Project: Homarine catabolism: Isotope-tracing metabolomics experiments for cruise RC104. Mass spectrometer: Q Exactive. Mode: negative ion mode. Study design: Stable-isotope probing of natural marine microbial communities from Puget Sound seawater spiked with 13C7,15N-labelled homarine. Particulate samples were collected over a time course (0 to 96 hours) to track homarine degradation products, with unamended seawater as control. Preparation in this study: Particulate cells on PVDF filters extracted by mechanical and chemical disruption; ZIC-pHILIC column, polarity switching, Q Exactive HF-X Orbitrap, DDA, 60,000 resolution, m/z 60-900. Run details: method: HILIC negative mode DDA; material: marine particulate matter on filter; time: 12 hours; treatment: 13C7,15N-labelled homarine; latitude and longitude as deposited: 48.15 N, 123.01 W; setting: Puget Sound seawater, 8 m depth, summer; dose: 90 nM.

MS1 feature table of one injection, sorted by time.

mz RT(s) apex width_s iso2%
248.079 1465 6.2e4 32 -
175.025 1465 6.1e4 11 -
211.062 1465 5.1e4 12 -
313.902 1465 4.8e4 5 -
146.046 1465 4.5e4 35 -
212.874 1465 3.8e4 9 -
211.279 1465 3.8e4 9 -
184.007 1466 7.1e4 28 -
214.073 1466 6.8e4 23 -
233.067 1466 6.7e4 21 -
98.043 1466 5.7e4 26 -
174.041 1466 5.7e4 23 -
114.055 1466 5.7e4 16 -
192.052 1466 4.6e4 23 -
145.024 1466 4.5e4 42 -
90.990 1466 4.4e4 12 -
211.083 1466 4.2e4 24 -
225.062 1466 3.9e4 10 -
143.107 1467 5.7e4 32 -
142.013 1467 5.1e4 34 -
178.072 1467 5.1e4 51 -
292.905 1467 4.8e4 20 -
157.122 1468 6.8e4 18 -
189.958 1469 8.6e4 34 -
147.019 1469 6.7e4 19 -
93.019 1469 5.8e4 24 -
119.060 1469 5.7e4 10 -
106.029 1469 5.2e4 4 -
124.003 1470 7.8e4 40 -
219.052 1470 6.5e4 13 -
244.084 1470 5.8e4 32 -
183.051 1470 5.4e4 20 -
92.049 1471 8.8e4 74 -
192.077 1471 8.1e4 69 -
184.072 1471 7.9e4 26 -
109.022 1471 7.8e4 33 -
235.083 1471 6.2e4 30 -
204.052 1471 5.5e4 27 -
153.049 1471 5.1e4 53 -
108.007 1471 4.3e4 5 -
345.887 1471 4.0e4 8 -
118.013 1472 7.3e4 20 -
126.066 1472 6.4e4 15 -
251.919 1473 7.2e4 11 -
157.024 1473 6.7e4 32 -
200.057 1473 6.6e4 71 -
81.008 1473 5.8e4 9 -
223.083 1474 8.9e4 28 -
101.982 1474 6.7e4 5 -
61.998 1475 7.7e4 14 -
128.009 1475 6.2e4 35 -
184.062 1475 5.4e4 20 -
124.998 1476 9.2e4 15 -
230.068 1476 7.0e4 36 -
215.057 1477 6.9e4 8 -
95.060 1478 7.6e4 63 -
114.038 1478 7.4e4 30 -
142.040 1478 7.1e4 74 -
323.899 1478 5.5e4 9 -
178.025 1479 9.3e4 21 -
198.051 1479 8.3e4 48 -
80.013 1479 8.1e4 37 -
120.027 1479 7.6e4 35 -
197.067 1479 7.0e4 32 -
621.795 1479 6.9e4 12 -
158.046 1479 6.3e4 9 -
172.051 1481 9.3e4 52 -
179.045 1481 6.6e4 35 -
707.764 1481 6.3e4 8 -
75.027 1481 5.2e4 8 -
284.407 1482 8.8e4 20 -
151.957 1482 6.5e4 21 -
90.990 1483 8.9e4 5 -
84.044 1483 8.2e4 25 -
188.046 1483 8.1e4 19 -
121.028 1483 7.1e4 24 -
104.034 1483 6.8e4 46 -
165.049 1483 6.2e4 45 -
112.026 1483 9.2e4 24 -
169.024 1483 8.0e4 16 -
108.038 1483 7.9e4 24 -
162.921 1483 5.5e4 8 -
125.979 1483 5.3e4 8 -
93.020 1483 4.9e4 6 -
98.043 1484 7.9e4 10 -
83.032 1485 7.5e4 37 -
160.953 1487 9.2e4 21 -
200.057 1487 7.8e4 8 -
124.982 1487 7.1e4 14 -
97.011 1487 6.2e4 6 -
79.016 1487 6.0e4 7 -
270.917 1488 8.5e4 7 -
219.088 1488 8.0e4 50 -
161.975 1488 8.4e4 8 -
151.014 1490 9.1e4 47 -
232.083 1490 8.9e4 77 -
75.019 1490 8.5e4 31 -
342.389 1490 7.5e4 9 -
383.889 1492 9.0e4 10 -
789.403 1493 7.2e4 4 -
192.077 1493 6.2e4 14 -
169.025 1494 8.3e4 6 -
524.868 1495 6.9e4 6 -
121.028 1496 8.0e4 9 -
